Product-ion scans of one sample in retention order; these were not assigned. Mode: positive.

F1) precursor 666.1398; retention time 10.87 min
[
99.0852 [195]
117.0957 [579]
157.1080 [219]
157.1260 [254]
175.1369 [427]
186.1283 [241]
233.1785 [250]
313.2017 [267]
331.2127 [278]
351.2291 [225]
371.2434 [220]
380.2503 [446]
380.7514 [199]
389.2539 [775]
409.2689 [576]
409.7710 [248]
438.2915 [691]
438.7927 [328]
447.2952 [1000]
448.2978 [280]
467.3115 [647]
467.8137 [325]
496.3329 [468]
496.8347 [279]
505.3368 [904]
506.3414 [257]
525.3535 [332]
554.3737 [253]
563.3786 [831]
564.3824 [262]
621.4208 [819]
622.4239 [314]
663.1211 [188]
]

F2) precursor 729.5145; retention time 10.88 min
[
99.0850 [513]
115.0798 [482]
117.0954 [1000]
157.1267 [536]
175.1369 [908]
233.1783 [436]
380.2497 [356]
388.2466 [473]
389.2547 [605]
405.2492 [518]
409.2699 [438]
417.2670 [491]
438.2904 [549]
446.2877 [631]
446.7937 [356]
447.2948 [854]
463.2896 [525]
467.3095 [508]
475.3081 [555]
496.3311 [371]
504.3294 [602]
505.3369 [816]
521.3315 [445]
525.3510 [366]
533.3508 [398]
562.3716 [332]
563.3796 [664]
579.3722 [501]
591.3939 [340]
621.4211 [663]
637.4153 [513]
679.4630 [640]
695.4575 [665]
726.1621 [576]
726.4940 [771]
726.8268 [372]
]

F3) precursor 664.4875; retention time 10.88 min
[
117.0952 [492]
157.1080 [195]
175.1371 [424]
186.1281 [265]
233.1783 [257]
313.2023 [323]
331.2122 [249]
351.2287 [302]
371.2433 [272]
380.2486 [536]
380.7513 [207]
389.2537 [743]
390.2568 [177]
409.2695 [618]
409.7709 [295]
429.2852 [187]
438.2906 [798]
438.7925 [373]
447.2950 [1000]
448.2987 [225]
467.3125 [711]
467.8130 [324]
496.3326 [579]
496.8354 [302]
505.3368 [942]
506.3409 [222]
525.3538 [460]
525.8569 [247]
554.3743 [308]
563.3782 [854]
564.3817 [192]
621.4203 [908]
622.4242 [291]
]

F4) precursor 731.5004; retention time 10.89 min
[
99.0846 [38]
117.0953 [61]
157.1267 [32]
175.1374 [48]
186.1281 [30]
233.1783 [31]
380.2492 [34]
388.2459 [44]
389.2542 [50]
405.2504 [39]
409.2707 [52]
417.2679 [49]
438.2913 [58]
446.2887 [58]
447.2941 [62]
453.2967 [29]
463.2908 [36]
467.3105 [45]
475.3091 [64]
475.8127 [31]
496.3340 [48]
496.8324 [29]
504.3295 [64]
504.8324 [33]
505.3373 [64]
521.3311 [31]
525.3524 [32]
533.3502 [49]
562.3719 [39]
563.3763 [45]
579.3726 [32]
621.4208 [49]
637.4154 [34]
679.4615 [53]
695.4544 [43]
731.5011 [1000]
]

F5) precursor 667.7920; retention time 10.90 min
[
117.0951 [46]
157.1082 [19]
175.1370 [31]
186.1285 [24]
233.1788 [18]
313.2015 [25]
331.2116 [24]
351.2288 [23]
371.2426 [24]
380.2499 [49]
380.7505 [18]
389.2539 [65]
409.2698 [59]
409.7713 [29]
429.2847 [16]
438.2910 [67]
438.7921 [30]
447.2951 [82]
448.2989 [22]
467.3118 [68]
467.8120 [26]
496.3328 [50]
496.8345 [25]
505.3366 [77]
506.3413 [20]
525.3527 [38]
525.8541 [19]
554.3754 [27]
563.3782 [62]
564.3817 [22]
583.3957 [16]
621.4198 [77]
622.4232 [29]
667.7927 [1000]
]

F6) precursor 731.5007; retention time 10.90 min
[
99.0848 [28]
117.0950 [67]
157.1257 [35]
175.1369 [40]
233.1775 [32]
347.2065 [34]
380.2495 [33]
388.2464 [39]
389.2524 [47]
405.2481 [49]
409.2695 [61]
417.2670 [60]
417.7686 [29]
438.2918 [66]
446.2881 [73]
446.7898 [28]
447.2944 [73]
463.2908 [32]
467.3111 [49]
475.3086 [57]
475.8102 [31]
496.3346 [41]
504.3310 [52]
505.3365 [65]
521.3341 [31]
525.3533 [35]
533.3492 [44]
533.8518 [28]
562.3702 [42]
563.3771 [52]
579.3744 [31]
621.4191 [46]
637.4150 [37]
679.4619 [56]
695.4589 [48]
731.5016 [1000]
]

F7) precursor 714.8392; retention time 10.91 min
[
99.0854 [387]
115.0796 [315]
117.0951 [781]
157.1266 [442]
175.1377 [675]
233.1784 [408]
361.2237 [426]
380.2489 [396]
389.2532 [553]
395.2546 [398]
409.2698 [472]
419.2646 [556]
424.2751 [484]
438.2902 [605]
447.2950 [590]
453.2973 [605]
467.3107 [452]
477.3054 [459]
482.3157 [557]
482.8194 [327]
496.3354 [352]
505.3373 [637]
511.3383 [432]
535.3463 [434]
563.3785 [533]
593.3878 [560]
621.4197 [711]
651.4297 [583]
667.4582 [386]
667.7913 [333]
679.4622 [692]
709.4717 [552]
711.4839 [862]
711.8179 [1000]
712.1512 [635]
712.4883 [386]
]

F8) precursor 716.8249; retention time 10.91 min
[
117.0953 [73]
157.1270 [36]
175.1371 [51]
361.2249 [37]
366.2348 [38]
380.2495 [38]
389.2550 [49]
395.2538 [58]
409.2704 [71]
419.2646 [51]
424.2761 [71]
438.2902 [68]
447.2936 [67]
453.2958 [90]
453.7984 [37]
467.3131 [68]
477.3039 [52]
482.3177 [75]
482.8181 [38]
496.3347 [40]
505.3346 [58]
511.3393 [61]
511.8411 [36]
525.3578 [38]
540.3589 [44]
563.3776 [58]
569.3785 [35]
593.3918 [41]
621.4200 [58]
651.4294 [40]
679.4631 [77]
709.4726 [54]
713.9853 [47]
714.2365 [47]
714.4875 [52]
716.8255 [1000]
]

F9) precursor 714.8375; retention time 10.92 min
[
99.0846 [401]
115.0789 [372]
117.0950 [1000]
157.1266 [435]
175.1366 [796]
233.1786 [365]
361.2220 [370]
366.2327 [408]
389.2523 [605]
395.2547 [512]
409.2695 [606]
419.2634 [706]
424.2739 [672]
438.2906 [616]
447.2938 [871]
453.2949 [764]
453.7966 [390]
467.3111 [426]
477.3043 [555]
482.3163 [728]
496.3317 [476]
505.3347 [708]
511.3371 [588]
535.3489 [544]
540.3568 [420]
563.3785 [642]
593.3876 [456]
621.4167 [779]
651.4300 [562]
667.4576 [423]
667.7921 [403]
679.4586 [727]
709.4727 [735]
711.4819 [526]
711.8178 [636]
712.1542 [505]
]

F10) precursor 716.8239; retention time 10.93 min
[
99.0842 [34]
117.0952 [57]
157.1261 [37]
175.1362 [40]
361.2225 [39]
366.2318 [42]
380.2478 [40]
389.2519 [56]
395.2539 [55]
409.2694 [61]
419.2620 [48]
424.2749 [64]
424.7777 [31]
438.2885 [58]
447.2934 [70]
453.2946 [70]
453.7961 [32]
467.3096 [54]
477.3045 [38]
482.3167 [65]
482.8182 [33]
496.3309 [47]
505.3358 [54]
511.3370 [45]
525.3531 [35]
540.3581 [41]
563.3763 [47]
569.3790 [34]
593.3881 [38]
621.4199 [58]
651.4266 [42]
679.4617 [68]
709.4721 [56]
714.2327 [35]
714.4825 [42]
716.8241 [1000]
]

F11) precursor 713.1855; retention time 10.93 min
[
117.0953 [921]
157.1263 [496]
175.1369 [723]
186.1282 [413]
233.1767 [401]
361.2206 [499]
366.2344 [375]
380.2489 [383]
389.2527 [674]
395.2546 [641]
409.2698 [608]
419.2641 [640]
424.2739 [853]
424.7772 [366]
438.2899 [852]
447.2954 [1000]
453.2962 [856]
453.7959 [481]
467.3117 [713]
467.8141 [370]
477.3043 [574]
482.3174 [759]
482.8182 [441]
496.3311 [610]
505.3359 [814]
511.3365 [676]
525.3542 [388]
535.3466 [472]
540.3579 [504]
563.3780 [736]
593.3893 [419]
621.4195 [771]
651.4304 [629]
679.4604 [925]
709.4722 [777]
711.4838 [693]
]

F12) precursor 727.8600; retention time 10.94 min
[
99.0848 [512]
117.0951 [1000]
157.1265 [446]
175.1362 [837]
186.1267 [398]
233.1768 [489]
347.2075 [394]
380.2472 [575]
388.2439 [511]
389.2534 [681]
405.2469 [568]
409.2679 [567]
417.2664 [661]
438.2886 [764]
438.7913 [375]
446.2896 [771]
447.2947 [964]
463.2883 [415]
467.3103 [641]
475.3085 [860]
475.8124 [409]
496.3324 [553]
504.3300 [745]
505.3344 [834]
521.3292 [460]
533.3504 [520]
562.3708 [446]
563.3770 [656]
579.3732 [397]
621.4191 [649]
637.4133 [479]
679.4595 [729]
695.4553 [638]
725.4891 [859]
725.8203 [668]
726.1559 [729]
]

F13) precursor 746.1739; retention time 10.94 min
[
99.0848 [57]
115.0801 [39]
117.0948 [81]
157.1263 [43]
175.1357 [57]
177.1162 [34]
186.1270 [40]
381.2393 [55]
389.2519 [62]
391.2334 [42]
409.2705 [55]
410.2617 [51]
438.2876 [62]
439.2806 [61]
447.2932 [82]
449.2752 [48]
467.3092 [59]
468.3021 [73]
468.8027 [35]
496.3280 [43]
497.3219 [73]
505.3372 [61]
525.3523 [36]
526.3430 [49]
526.8456 [44]
555.3615 [41]
563.3746 [56]
584.3849 [38]
613.3993 [36]
621.4184 [62]
623.3996 [35]
679.4578 [62]
681.4462 [46]
737.5031 [65]
739.4852 [55]
746.1757 [1000]
]

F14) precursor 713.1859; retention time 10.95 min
[
99.0845 [464]
115.0796 [437]
117.0949 [1000]
157.1252 [400]
175.1368 [741]
233.1786 [502]
361.2214 [487]
366.2321 [429]
380.2480 [388]
389.2527 [803]
395.2529 [583]
409.2698 [699]
419.2646 [717]
424.2745 [851]
424.7759 [391]
438.2901 [717]
447.2943 [938]
453.2947 [801]
453.7972 [429]
467.3108 [704]
477.3038 [646]
482.3148 [828]
496.3329 [504]
505.3353 [684]
511.3378 [604]
525.3525 [482]
535.3472 [544]
540.3578 [553]
563.3774 [701]
569.3797 [399]
593.3895 [511]
621.4199 [689]
651.4270 [645]
679.4614 [776]
709.4687 [691]
711.4824 [507]
]

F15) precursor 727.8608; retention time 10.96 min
[
99.0849 [532]
117.0952 [1000]
133.0898 [440]
157.1269 [433]
175.1363 [718]
380.2489 [657]
388.2437 [487]
389.2527 [661]
405.2491 [522]
409.2691 [704]
417.2675 [791]
438.2893 [739]
438.7917 [459]
446.2883 [838]
446.7902 [430]
447.2946 [968]
463.2907 [601]
467.3110 [797]
475.3065 [991]
496.3312 [527]
504.3329 [706]
504.8308 [451]
505.3343 [859]
533.3488 [641]
562.3708 [587]
563.3790 [712]
579.3707 [505]
621.4182 [737]
637.4125 [507]
679.4605 [684]
695.4575 [565]
701.8118 [649]
702.1501 [556]
725.4866 [920]
725.8196 [603]
726.1577 [741]
]

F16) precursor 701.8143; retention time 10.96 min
[
99.0849 [30]
117.0944 [65]
157.1262 [31]
175.1363 [51]
186.1281 [33]
313.2019 [36]
373.2400 [35]
375.2372 [39]
380.2473 [41]
389.2544 [52]
402.2610 [50]
409.2683 [56]
431.2811 [62]
433.2801 [45]
438.2895 [61]
447.2952 [71]
460.3015 [53]
467.3120 [43]
489.3211 [54]
491.3176 [52]
496.3305 [39]
505.3362 [55]
518.3461 [39]
547.3622 [36]
549.3589 [38]
563.3768 [55]
607.4020 [38]
621.4181 [48]
665.4479 [51]
679.4612 [58]
682.1326 [90]
682.4634 [111]
682.7975 [52]
701.8135 [1000]
]

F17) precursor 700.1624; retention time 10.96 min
[
117.0948 [399]
175.1375 [238]
373.2414 [147]
375.2373 [133]
380.2503 [158]
389.2530 [200]
402.2607 [151]
409.2685 [218]
431.2795 [210]
433.2791 [215]
438.2903 [201]
447.2943 [333]
460.3031 [185]
460.8032 [149]
467.3112 [203]
489.3230 [167]
491.3195 [227]
496.3314 [218]
505.3343 [260]
518.3431 [183]
549.3623 [189]
563.3757 [290]
607.4041 [195]
621.4180 [227]
665.4408 [214]
679.4609 [275]
682.1313 [281]
682.4639 [250]
696.8082 [718]
697.1441 [1000]
697.4745 [663]
697.8082 [449]
698.1503 [165]
698.4557 [165]
]

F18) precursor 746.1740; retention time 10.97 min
[
99.0844 [44]
115.0784 [41]
117.0947 [82]
157.1077 [38]
157.1257 [52]
175.1355 [56]
177.1151 [37]
381.2384 [52]
389.2522 [58]
391.2320 [43]
409.2683 [69]
410.2601 [67]
438.2878 [65]
439.2802 [68]
447.2954 [111]
449.2734 [42]
467.3095 [59]
468.2982 [67]
468.8039 [37]
496.3284 [54]
497.3223 [78]
497.8257 [54]
505.3359 [64]
507.3141 [37]
525.3508 [46]
526.3434 [79]
526.8450 [37]
555.3655 [57]
563.3787 [69]
584.3839 [50]
621.4180 [66]
679.4575 [69]
681.4422 [59]
737.5017 [84]
739.4835 [51]
746.1742 [1000]
]

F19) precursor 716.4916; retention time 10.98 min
[
99.0848 [24]
117.0953 [49]
157.1259 [21]
175.1370 [29]
361.2237 [24]
366.2338 [21]
380.2492 [27]
389.2535 [36]
395.2554 [25]
409.2696 [32]
419.2637 [32]
424.2745 [37]
438.2913 [38]
447.2956 [48]
453.2966 [45]
453.7979 [23]
467.3113 [33]
477.3057 [28]
482.3182 [43]
482.8190 [23]
496.3341 [34]
505.3357 [39]
511.3378 [32]
525.3532 [21]
535.3461 [23]
540.3583 [33]
563.3786 [31]
569.3792 [21]
593.3889 [28]
621.4208 [36]
651.4301 [35]
679.4643 [42]
709.4717 [37]
714.2361 [26]
714.4863 [21]
716.4915 [1000]
]

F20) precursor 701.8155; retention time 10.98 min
[
99.0847 [28]
115.0798 [27]
117.0954 [59]
157.1261 [30]
175.1367 [40]
186.1287 [27]
233.1771 [24]
373.2419 [36]
375.2393 [38]
380.2497 [34]
389.2538 [48]
402.2627 [51]
409.2715 [43]
409.7719 [27]
431.2831 [53]
433.2802 [49]
438.2906 [47]
447.2974 [60]
460.3044 [48]
460.8095 [27]
467.3125 [47]
489.3257 [50]
491.3203 [40]
496.3333 [51]
505.3373 [57]
518.3468 [37]
547.3675 [27]
549.3637 [37]
563.3791 [43]
607.4074 [33]
621.4218 [49]
665.4467 [47]
679.4630 [50]
682.1357 [25]
682.4657 [40]
701.8160 [1000]
]

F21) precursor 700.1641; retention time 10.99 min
[
117.0958 [602]
157.1276 [310]
175.1366 [541]
186.1283 [255]
233.1786 [321]
373.2382 [277]
375.2384 [424]
380.2503 [255]
389.2545 [459]
402.2632 [317]
409.2700 [493]
431.2840 [505]
431.7843 [296]
433.2811 [475]
438.2923 [433]
438.7927 [258]
447.2969 [540]
460.3054 [440]
460.8055 [294]
467.3123 [511]
489.3265 [467]
491.3217 [456]
496.3340 [326]
505.3360 [583]
518.3466 [328]
547.3643 [260]
549.3624 [328]
563.3790 [485]
607.4069 [397]
621.4194 [466]
665.4474 [528]
679.4609 [577]
696.8096 [524]
697.1447 [1000]
697.4768 [666]
697.8162 [284]
]

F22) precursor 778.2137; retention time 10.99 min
[
87.0484 [349]
99.0847 [361]
115.0800 [388]
117.0956 [703]
133.0893 [269]
157.1264 [499]
175.1377 [938]
186.1281 [314]
233.1789 [534]
389.2528 [398]
409.2706 [378]
432.2696 [329]
433.2793 [282]
438.2957 [408]
447.2948 [450]
467.3140 [305]
475.3133 [246]
490.3165 [286]
491.3186 [265]
496.3307 [293]
505.3345 [408]
519.3361 [322]
548.3564 [457]
563.3802 [348]
577.3752 [354]
621.4216 [389]
679.4593 [347]
725.4716 [369]
731.1691 [264]
737.5027 [481]
739.4843 [245]
774.5222 [409]
774.8578 [987]
775.1932 [1000]
775.5263 [655]
775.8661 [273]
]

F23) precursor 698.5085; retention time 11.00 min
[
117.0950 [1000]
157.1260 [342]
175.1372 [676]
186.1282 [380]
233.1788 [472]
313.2025 [414]
373.2400 [543]
375.2387 [542]
380.2506 [487]
389.2532 [671]
402.2625 [695]
409.2707 [616]
431.2832 [849]
433.2805 [668]
438.2910 [711]
438.7924 [411]
447.2948 [768]
460.3031 [811]
467.3137 [730]
489.3235 [760]
489.8268 [390]
491.3220 [526]
496.3330 [570]
505.3379 [755]
518.3456 [608]
525.3528 [583]
547.3638 [451]
549.3629 [528]
563.3776 [760]
607.4022 [618]
621.4201 [674]
665.4483 [598]
679.4624 [785]
696.8077 [891]
]

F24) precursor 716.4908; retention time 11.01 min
[
99.0849 [24]
117.0954 [45]
175.1374 [29]
361.2235 [25]
366.2334 [26]
380.2491 [25]
389.2532 [32]
395.2535 [38]
409.2705 [38]
419.2639 [36]
424.2755 [38]
424.7755 [20]
431.2836 [23]
438.2904 [38]
447.2939 [41]
453.2975 [43]
453.7979 [22]
467.3105 [33]
477.3060 [28]
482.3174 [42]
482.8209 [24]
496.3333 [26]
505.3371 [38]
511.3368 [35]
525.3546 [22]
535.3477 [27]
540.3604 [30]
563.3792 [36]
593.3879 [27]
621.4216 [38]
651.4317 [31]
679.4642 [40]
709.4740 [32]
714.2358 [21]
714.4830 [26]
716.4920 [1000]
]

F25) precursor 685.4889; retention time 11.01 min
[
117.0950 [58]
175.1370 [67]
380.2496 [44]
389.2528 [77]
409.2693 [64]
438.2902 [70]
447.2966 [110]
467.3121 [77]
496.3315 [63]
505.3359 [90]
525.3539 [43]
563.3770 [70]
621.4214 [75]
667.4578 [141]
667.7927 [120]
668.1276 [49]
679.4631 [84]
681.9540 [105]
682.1339 [547]
682.2064 [102]
682.4677 [1000]
682.7051 [57]
682.8034 [535]
683.1370 [299]
683.4698 [102]
]

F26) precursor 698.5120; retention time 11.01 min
[
99.0852 [358]
117.0957 [737]
175.1369 [621]
233.1783 [416]
373.2416 [469]
375.2385 [551]
380.2483 [529]
389.2550 [634]
402.2629 [797]
409.2701 [645]
431.2842 [744]
431.7857 [403]
433.2812 [746]
438.2905 [833]
447.2953 [1000]
460.3027 [782]
460.8057 [418]
467.3110 [686]
489.3257 [712]
489.8254 [412]
491.3218 [619]
496.3328 [600]
505.3356 [790]
518.3436 [618]
518.8481 [356]
525.3532 [491]
547.3655 [472]
549.3606 [581]
563.3782 [718]
607.4055 [647]
621.4218 [629]
665.4465 [777]
679.4609 [787]
696.7159 [404]
696.8098 [535]
696.9683 [459]
]

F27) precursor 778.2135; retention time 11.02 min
[
99.0848 [568]
115.0802 [335]
117.0952 [1000]
157.1266 [509]
175.1373 [701]
233.1788 [509]
374.2328 [311]
380.2490 [298]
389.2520 [354]
409.2705 [299]
432.2719 [363]
435.2577 [286]
438.2940 [442]
439.2829 [319]
447.2952 [627]
461.2936 [460]
467.3110 [373]
490.3145 [397]
491.3207 [309]
496.3302 [371]
505.3378 [454]
519.3348 [449]
548.3588 [318]
563.3792 [465]
577.3776 [323]
607.4033 [281]
621.4210 [461]
665.4498 [280]
667.4288 [328]
679.4606 [509]
725.4712 [341]
737.5075 [467]
774.5200 [445]
774.8575 [690]
775.1920 [613]
775.5271 [424]
]

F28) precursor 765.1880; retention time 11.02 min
[
99.0850 [34]
117.0958 [60]
157.1260 [40]
175.1379 [38]
380.2497 [25]
389.2516 [25]
409.2693 [31]
410.2614 [25]
424.2744 [23]
431.2828 [25]
438.2892 [24]
439.2834 [30]
439.7849 [25]
446.2901 [26]
447.2943 [32]
453.2972 [27]
467.3111 [28]
468.3027 [37]
496.3299 [25]
497.3237 [38]
505.3371 [31]
511.3379 [26]
526.3434 [33]
555.3650 [25]
563.3769 [25]
584.3871 [23]
613.4019 [22]
621.4200 [29]
679.4638 [37]
681.4399 [24]
716.1563 [22]
716.4901 [32]
737.5057 [35]
739.4870 [28]
745.8433 [23]
765.1902 [1000]
]

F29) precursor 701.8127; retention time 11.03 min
[
117.0948 [49]
157.1259 [20]
175.1367 [33]
373.2386 [22]
375.2378 [31]
380.2482 [28]
389.2516 [39]
402.2610 [40]
402.7633 [20]
409.2688 [42]
431.2802 [48]
431.7834 [23]
433.2785 [39]
438.2893 [42]
438.7917 [21]
447.2944 [52]
460.3027 [46]
460.8060 [21]
467.3079 [40]
467.8109 [20]
489.3205 [46]
489.8239 [21]
491.3196 [39]
496.3308 [38]
505.3344 [44]
518.3444 [32]
525.3522 [25]
547.3629 [24]
549.3622 [32]
554.3717 [23]
563.3746 [37]
607.4025 [37]
621.4172 [43]
665.4434 [39]
679.4583 [48]
701.8130 [1000]
]

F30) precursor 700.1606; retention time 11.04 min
[
99.0850 [411]
115.0794 [395]
117.0946 [926]
157.1257 [439]
175.1362 [749]
186.1276 [448]
233.1783 [447]
373.2397 [421]
375.2365 [604]
380.2480 [510]
389.2522 [729]
402.2611 [554]
409.2692 [642]
431.2821 [803]
433.2777 [813]
438.2888 [699]
447.2934 [1000]
460.3014 [750]
460.8033 [408]
467.3091 [671]
467.8118 [389]
489.3225 [684]
491.3175 [803]
496.3304 [421]
505.3344 [782]
518.3420 [523]
525.3510 [414]
547.3633 [436]
549.3610 [683]
563.3748 [769]
607.4013 [674]
621.4191 [989]
665.4445 [795]
679.4589 [844]
696.7119 [433]
696.9636 [506]
]

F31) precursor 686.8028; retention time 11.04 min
[
117.0948 [67]
157.1073 [27]
175.1361 [43]
186.1270 [28]
233.1765 [27]
313.2012 [30]
331.2105 [28]
351.2290 [27]
371.2431 [31]
380.2487 [67]
380.7490 [29]
389.2529 [82]
409.2680 [88]
409.7687 [34]
438.2892 [96]
438.7909 [45]
447.2935 [105]
467.3104 [90]
467.8109 [39]
496.3305 [79]
496.8318 [38]
505.3345 [95]
525.3500 [53]
525.8547 [29]
554.3727 [30]
563.3755 [93]
564.3820 [29]
583.3914 [29]
621.4183 [88]
622.4205 [34]
667.4570 [68]
667.7894 [56]
668.1245 [38]
679.4581 [102]
680.4648 [40]
686.8022 [1000]
]

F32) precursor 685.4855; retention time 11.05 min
[
117.0947 [307]
157.1250 [131]
175.1362 [249]
186.1281 [203]
233.1781 [158]
313.2016 [135]
351.2257 [143]
371.2416 [127]
380.2484 [208]
389.2516 [355]
409.2679 [279]
409.7691 [156]
438.2891 [366]
438.7912 [176]
447.2934 [509]
467.3104 [335]
467.8118 [173]
496.3298 [305]
496.8334 [160]
505.3344 [380]
525.3505 [226]
525.8544 [128]
554.3754 [133]
563.3759 [361]
564.3787 [130]
621.4175 [427]
622.4209 [128]
667.4548 [191]
667.7942 [191]
679.4583 [456]
680.4638 [158]
682.1318 [638]
682.2045 [182]
682.4639 [1000]
682.7990 [577]
683.1376 [331]
]

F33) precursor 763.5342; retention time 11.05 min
[
87.0481 [346]
99.0845 [490]
115.0793 [451]
117.0949 [959]
157.1265 [660]
175.1366 [1000]
186.1264 [346]
233.1778 [464]
381.2393 [509]
389.2520 [502]
391.2335 [351]
409.2688 [477]
410.2594 [507]
438.2869 [446]
439.2774 [569]
447.2943 [671]
449.2720 [386]
467.3091 [469]
468.3015 [726]
496.3302 [401]
497.3226 [573]
505.3331 [526]
526.3423 [599]
555.3622 [433]
563.3746 [465]
565.3560 [350]
584.3824 [339]
621.4213 [419]
679.4591 [650]
681.4403 [431]
737.4996 [662]
739.4800 [445]
759.8373 [450]
760.1790 [794]
760.5109 [916]
760.8472 [545]
]

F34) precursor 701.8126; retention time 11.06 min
[
99.0845 [21]
117.0946 [45]
175.1367 [29]
373.2403 [26]
375.2365 [31]
380.2481 [26]
389.2521 [41]
402.2603 [35]
409.2700 [41]
409.7699 [21]
431.2822 [54]
431.7841 [22]
433.2779 [40]
438.2906 [42]
438.7922 [25]
447.2935 [53]
460.3021 [47]
460.8036 [24]
467.3112 [42]
467.8116 [24]
489.3230 [40]
489.8239 [26]
491.3196 [35]
496.3308 [32]
505.3354 [44]
518.3450 [30]
518.8451 [21]
525.3519 [24]
547.3639 [26]
549.3611 [32]
563.3784 [33]
607.4026 [34]
621.4181 [44]
665.4445 [39]
679.4590 [50]
701.8135 [1000]
]

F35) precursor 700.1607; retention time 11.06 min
[
99.0845 [407]
115.0798 [438]
117.0948 [1000]
157.1254 [447]
175.1364 [822]
233.1787 [457]
373.2393 [556]
375.2383 [603]
380.2506 [555]
389.2540 [906]
402.2597 [672]
409.2682 [817]
431.2820 [779]
431.7827 [401]
433.2785 [881]
438.2899 [852]
447.2939 [988]
460.3018 [926]
460.8054 [517]
467.3097 [667]
489.3229 [682]
491.3200 [706]
496.3311 [619]
505.3342 [840]
518.3453 [554]
525.3508 [467]
547.3626 [524]
549.3615 [686]
563.3757 [841]
607.4044 [701]
621.4180 [859]
665.4436 [839]
679.4600 [994]
696.7122 [583]
696.9633 [703]
697.2126 [404]
]

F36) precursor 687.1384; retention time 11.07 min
[
117.0949 [45]
175.1366 [35]
186.1272 [30]
233.1777 [23]
313.2007 [27]
331.2107 [22]
351.2274 [30]
371.2424 [27]
380.2473 [49]
380.7497 [21]
389.2532 [75]
409.2690 [70]
409.7701 [30]
438.2901 [72]
438.7920 [40]
447.2937 [88]
448.2969 [21]
467.3097 [80]
467.8110 [35]
496.3322 [69]
496.8318 [36]
505.3348 [79]
525.3521 [43]
525.8535 [29]
554.3739 [33]
563.3763 [65]
564.3818 [21]
583.3957 [20]
621.4189 [81]
622.4239 [30]
667.4548 [25]
667.7907 [30]
679.4586 [92]
680.4607 [35]
685.4559 [25]
687.1382 [1000]
]

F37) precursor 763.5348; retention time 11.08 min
[
99.0841 [387]
115.0797 [495]
117.0951 [986]
157.1256 [672]
175.1362 [1000]
186.1283 [401]
233.1780 [594]
381.2388 [503]
389.2518 [479]
391.2341 [380]
409.2682 [472]
410.2603 [550]
438.2886 [551]
439.2813 [596]
447.2925 [756]
449.2718 [394]
467.3107 [488]
468.3015 [832]
496.3318 [449]
497.3219 [617]
505.3352 [631]
525.3492 [389]
526.3432 [611]
555.3633 [449]
563.3774 [562]
565.3574 [401]
584.3834 [394]
621.4188 [654]
679.4622 [662]
681.4440 [409]
737.5001 [647]
739.4828 [629]
759.8446 [489]
760.1811 [670]
760.5162 [723]
760.8503 [501]
]

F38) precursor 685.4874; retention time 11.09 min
[
99.0848 [207]
117.0952 [607]
175.1372 [501]
186.1286 [280]
233.1776 [258]
313.2016 [257]
331.2119 [261]
351.2291 [270]
371.2428 [270]
380.2495 [464]
389.2534 [748]
409.2704 [623]
409.7716 [289]
438.2903 [738]
438.7920 [328]
447.2950 [1000]
448.2976 [214]
467.3118 [655]
467.8130 [349]
496.3329 [570]
496.8349 [291]
505.3364 [904]
506.3404 [200]
525.3541 [498]
525.8535 [207]
554.3738 [312]
563.3775 [879]
564.3820 [211]
583.3962 [208]
621.4203 [842]
622.4216 [256]
679.4623 [982]
680.4653 [343]
682.1323 [252]
682.4633 [449]
682.8024 [248]
]

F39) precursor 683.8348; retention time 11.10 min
[
117.0948 [522]
157.1079 [260]
157.1250 [234]
175.1369 [454]
186.1279 [313]
233.1773 [237]
313.2020 [332]
331.2119 [260]
351.2281 [273]
371.2430 [283]
380.2494 [561]
380.7509 [205]
389.2530 [693]
409.2706 [728]
409.7719 [319]
438.2903 [858]
438.7926 [407]
447.2948 [1000]
448.2972 [255]
467.3116 [857]
467.8145 [371]
496.3318 [676]
496.8341 [316]
505.3356 [811]
506.3396 [242]
525.3533 [465]
525.8553 [272]
554.3745 [342]
563.3781 [728]
583.3937 [223]
621.4195 [812]
622.4218 [244]
679.4609 [977]
680.4642 [349]
681.4631 [256]
682.1351 [318]
]

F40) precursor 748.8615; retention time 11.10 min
[
99.0844 [367]
115.0782 [333]
117.0952 [1000]
157.1262 [467]
175.1366 [709]
186.1273 [309]
233.1781 [467]
388.2481 [390]
389.2537 [499]
409.2706 [451]
417.2684 [528]
431.2839 [313]
438.2892 [418]
446.2880 [466]
447.2952 [745]
453.2960 [310]
463.2893 [357]
467.3125 [468]
475.3101 [550]
496.3353 [442]
504.3302 [476]
505.3354 [595]
525.3522 [331]
533.3508 [521]
562.3703 [387]
563.3793 [611]
621.4174 [646]
637.4139 [428]
679.4601 [669]
695.4557 [452]
701.8159 [387]
737.5026 [565]
745.5060 [656]
745.8417 [696]
746.1804 [449]
746.5129 [353]
]

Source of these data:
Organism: Mus musculus
Instrument: impact
Time: day 7 post-infection
Infection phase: post
Treatment: Trypanosoma cruzi infection (CL+Luc)
Health: Chagas disease (infected)
Extract: 50% methanol
Material: feces
Latitude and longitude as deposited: 32.84 N, 117.26 W
Method: LC-MS C18 positive ESI, maXis Impact
Accession: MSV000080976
